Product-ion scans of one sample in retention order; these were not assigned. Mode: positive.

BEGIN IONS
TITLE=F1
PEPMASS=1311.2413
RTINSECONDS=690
467.0991 27
541.1139 100
542.1190 54
543.1161 27
581.1037 21
615.1382 51
616.1350 23
617.1225 18
655.1268 49
657.1288 20
END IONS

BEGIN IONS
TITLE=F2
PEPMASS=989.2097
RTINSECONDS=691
284.9863 5
299.0575 11
301.0588 9
356.0247 6
358.0281 6
431.0921 8
985.2686 6
986.9843 10
987.2134 99
989.1973 100
END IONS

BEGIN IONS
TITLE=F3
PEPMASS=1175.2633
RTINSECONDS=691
467.0960 31
469.0988 20
541.1164 100
542.1221 53
543.1185 43
615.1351 38
616.1334 16
617.1330 16
655.1182 20
656.1259 14
END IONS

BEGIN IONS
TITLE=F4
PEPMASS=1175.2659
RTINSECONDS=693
467.0951 30
468.0993 14
541.1210 100
542.1204 38
543.1218 24
615.1326 22
616.1388 19
617.1434 16
655.1375 27
656.1309 13
END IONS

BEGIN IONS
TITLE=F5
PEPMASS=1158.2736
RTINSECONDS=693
1153.1038 5
1153.2827 43
1154.0112 3
1154.2812 100
1154.9457 3
1155.0077 5
1155.2844 100
1156.1442 10
1156.2860 67
1158.2716 12
END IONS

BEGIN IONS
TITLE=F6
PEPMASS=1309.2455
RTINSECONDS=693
467.0921 23
541.1191 100
542.1180 70
543.1156 32
615.1346 35
616.1368 29
617.1414 22
655.1246 42
656.1324 36
657.1333 21
END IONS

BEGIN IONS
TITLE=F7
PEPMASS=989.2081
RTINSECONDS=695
223.0608 10
226.9503 34
300.0581 8
356.0655 11
357.0479 7
372.1024 8
373.1083 8
987.0235 9
987.2106 100
989.2082 72
END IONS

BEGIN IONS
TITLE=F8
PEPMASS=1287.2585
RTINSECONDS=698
467.1058 6
541.1075 10
542.1026 6
1151.2909 57
1152.2917 100
1153.1307 12
1153.2892 74
1154.2876 38
1155.2760 20
1156.3096 6
END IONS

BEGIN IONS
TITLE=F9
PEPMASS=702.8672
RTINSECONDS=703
158.9616 34
223.0548 5
225.0240 5
226.9535 100
227.9512 9
294.9353 12
362.8563 6
362.9127 9
430.9021 7
568.9440 4
END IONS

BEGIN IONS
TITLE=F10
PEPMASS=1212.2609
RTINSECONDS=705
223.0650 9
226.9367 7
239.0705 6
358.0407 8
502.9749 6
528.9506 8
541.0964 10
542.1376 8
564.0547 7
1212.2601 100
END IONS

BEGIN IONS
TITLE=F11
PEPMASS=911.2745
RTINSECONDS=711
226.9524 45
237.0804 79
238.0794 34
239.0817 22
294.9217 9
355.0626 13
357.0719 9
359.0310 9
362.9273 15
911.2673 100
END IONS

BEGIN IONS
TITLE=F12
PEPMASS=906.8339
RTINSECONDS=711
226.9513 19
237.0777 100
238.0777 20
239.0767 14
355.0691 8
356.0662 5
357.0549 6
362.9230 16
371.1049 6
430.9123 15
END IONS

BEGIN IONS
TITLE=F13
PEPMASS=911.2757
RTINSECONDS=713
181.0751 6
225.0490 7
226.9234 10
226.9504 30
237.0795 52
238.0770 30
239.0812 21
311.0927 8
362.9178 10
911.2811 100
END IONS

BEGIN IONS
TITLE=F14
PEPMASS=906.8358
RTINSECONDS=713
226.9544 11
237.0804 100
238.0817 18
239.0784 9
311.1041 8
355.0673 9
362.9200 15
371.0927 8
430.9167 18
498.9045 10
END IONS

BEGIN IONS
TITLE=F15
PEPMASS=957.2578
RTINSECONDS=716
158.9683 7
226.9512 16
237.0793 100
238.0806 60
239.0621 18
239.0785 24
240.0804 12
311.0964 7
355.0615 7
957.2675 78
END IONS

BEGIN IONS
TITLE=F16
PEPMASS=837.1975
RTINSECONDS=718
226.9497 24
239.0950 11
299.0587 14
300.0583 6
301.0576 7
355.0698 12
356.0698 10
357.0652 11
362.9286 6
837.1973 100
END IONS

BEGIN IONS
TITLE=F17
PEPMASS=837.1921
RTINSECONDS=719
167.0538 5
226.9492 12
239.0931 8
299.0591 6
300.0596 4
301.0590 5
355.0684 8
356.0688 6
357.0593 4
837.1940 100
END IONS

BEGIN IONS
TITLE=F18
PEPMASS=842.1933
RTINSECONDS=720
158.9630 6
226.9494 21
362.9190 4
430.9125 4
838.0342 3
838.1923 48
838.9670 2
839.1909 100
840.1899 71
842.1890 19
END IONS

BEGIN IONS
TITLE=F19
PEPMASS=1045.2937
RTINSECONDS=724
226.9514 17
299.0633 5
355.0544 4
355.0750 6
356.0421 4
359.0250 5
362.9261 14
430.9126 10
498.9066 5
1045.2950 100
END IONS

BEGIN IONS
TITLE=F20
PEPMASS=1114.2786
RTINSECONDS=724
467.1000 49
541.1212 100
542.1234 53
549.1408 91
550.1429 42
623.1584 32
1045.2991 94
1046.3041 84
1047.2986 83
1048.2969 55
END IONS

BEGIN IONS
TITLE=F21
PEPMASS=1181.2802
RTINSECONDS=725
226.9524 14
430.9168 13
634.8895 9
1045.0851 10
1045.3027 90
1046.3021 100
1047.2981 72
1048.2990 53
1049.2463 15
1049.2921 22
END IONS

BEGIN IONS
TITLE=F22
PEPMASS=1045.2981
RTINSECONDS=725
226.9502 10
299.0623 6
355.0686 9
357.0699 7
359.0277 4
362.9256 4
371.1007 5
429.0851 4
430.9062 5
1045.3015 100
END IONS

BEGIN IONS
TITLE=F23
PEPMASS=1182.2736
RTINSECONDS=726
226.9490 10
430.9194 11
549.1425 8
1045.1423 8
1045.2949 94
1046.2981 100
1047.1411 10
1047.2914 87
1048.2993 69
1049.2942 22
END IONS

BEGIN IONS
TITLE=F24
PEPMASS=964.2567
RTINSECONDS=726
167.0560 39
225.0426 36
239.0951 89
240.0977 21
299.0602 100
300.0598 34
355.0735 52
359.0291 56
415.0337 24
429.0877 29
END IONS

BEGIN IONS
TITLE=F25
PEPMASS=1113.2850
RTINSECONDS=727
475.1234 31
541.1196 87
542.1194 42
543.1190 40
549.1397 73
550.1443 42
1045.2942 100
1046.2970 93
1047.2982 88
1048.3013 47
END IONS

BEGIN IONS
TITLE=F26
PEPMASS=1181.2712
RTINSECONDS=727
226.9536 13
362.9218 13
430.9170 18
1045.1859 13
1045.2939 100
1046.2998 87
1047.2958 71
1048.3040 47
1049.2688 12
1049.3127 16
END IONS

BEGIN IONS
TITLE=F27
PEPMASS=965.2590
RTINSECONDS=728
167.0570 68
225.0416 64
226.9548 29
239.0941 92
299.0606 100
300.0665 26
355.0684 71
359.0317 73
360.0264 27
415.0241 26
END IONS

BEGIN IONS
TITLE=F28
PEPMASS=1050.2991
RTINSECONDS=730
226.9255 3
226.9523 7
1045.3016 9
1046.2961 67
1046.9983 3
1047.0813 3
1047.2937 100
1048.0651 4
1048.2961 68
1050.3004 19
END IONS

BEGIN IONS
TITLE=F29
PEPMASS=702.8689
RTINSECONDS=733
158.9647 26
184.0710 3
226.9519 100
227.9565 4
294.9394 4
362.9239 11
430.9154 6
END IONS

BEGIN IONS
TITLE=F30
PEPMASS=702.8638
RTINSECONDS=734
158.9646 21
184.0726 2
226.9506 100
227.9554 4
294.9380 4
362.9270 11
430.9148 6
END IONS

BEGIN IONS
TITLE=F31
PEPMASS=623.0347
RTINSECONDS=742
331.9506 13
393.9719 30
413.9805 25
415.9742 15
455.9862 17
475.9915 22
477.9892 36
540.0060 100
558.0161 28
623.0308 87
END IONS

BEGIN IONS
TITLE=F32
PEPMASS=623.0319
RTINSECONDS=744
393.9643 18
413.9799 19
415.9706 18
455.9877 26
475.9920 22
477.9920 43
540.0028 100
541.0072 15
558.0130 35
623.0326 99
END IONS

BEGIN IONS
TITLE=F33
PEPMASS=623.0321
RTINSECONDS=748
331.9541 15
393.9697 24
413.9779 18
415.9698 18
455.9879 22
475.9953 21
477.9868 33
540.0065 98
558.0171 32
623.0334 100
END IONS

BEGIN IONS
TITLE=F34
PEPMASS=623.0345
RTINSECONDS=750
331.9538 17
393.9711 21
413.9797 16
415.9727 14
455.9888 18
475.9904 21
477.9897 38
540.0050 100
558.0164 32
623.0311 86
END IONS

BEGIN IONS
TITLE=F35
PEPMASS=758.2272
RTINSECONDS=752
167.0562 37
184.0724 21
225.0467 39
239.0997 37
299.0596 100
355.0732 25
359.0278 60
360.0220 22
415.0344 24
429.0890 22
END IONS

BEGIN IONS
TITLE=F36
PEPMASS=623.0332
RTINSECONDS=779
393.9692 24
413.9767 19
415.9738 17
455.9883 21
475.9938 25
477.9891 38
540.0057 100
541.0064 14
558.0157 37
623.0322 91
END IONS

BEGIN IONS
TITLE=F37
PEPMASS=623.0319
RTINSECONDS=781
331.9543 14
393.9704 28
413.9745 17
415.9702 18
455.9850 24
475.9911 22
477.9915 40
540.0062 100
558.0186 36
623.0328 94
END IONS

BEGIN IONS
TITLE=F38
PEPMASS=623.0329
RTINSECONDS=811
393.9713 28
413.9764 18
415.9727 14
455.9863 21
475.9938 22
477.9885 44
540.0067 100
541.0118 11
558.0186 35
623.0322 89
END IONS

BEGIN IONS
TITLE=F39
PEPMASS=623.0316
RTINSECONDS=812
393.9713 22
413.9767 17
415.9725 14
455.9881 23
475.9948 25
477.9890 37
540.0063 100
541.0088 14
558.0146 32
623.0342 91
END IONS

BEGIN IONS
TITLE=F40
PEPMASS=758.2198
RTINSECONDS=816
167.0570 44
225.0421 31
239.0951 31
299.0593 100
300.0678 29
355.0707 30
356.0662 18
359.0244 52
360.0152 25
503.1014 23
END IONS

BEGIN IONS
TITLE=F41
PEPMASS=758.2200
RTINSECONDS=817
167.0538 32
225.0425 32
239.0971 39
299.0623 100
300.0663 19
301.0596 17
355.0692 28
359.0258 52
415.0346 25
503.1043 14
END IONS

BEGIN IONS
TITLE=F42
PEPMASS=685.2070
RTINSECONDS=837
167.0594 12
225.0435 22
239.0904 17
300.0591 9
355.0715 19
359.0307 38
360.0207 11
429.0880 18
622.0332 100
623.0333 13
END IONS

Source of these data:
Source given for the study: animalia
MS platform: maXis
Preparation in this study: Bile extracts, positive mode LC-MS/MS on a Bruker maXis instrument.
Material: bile
Method: positive mode LC-MS/MS, maXis
Data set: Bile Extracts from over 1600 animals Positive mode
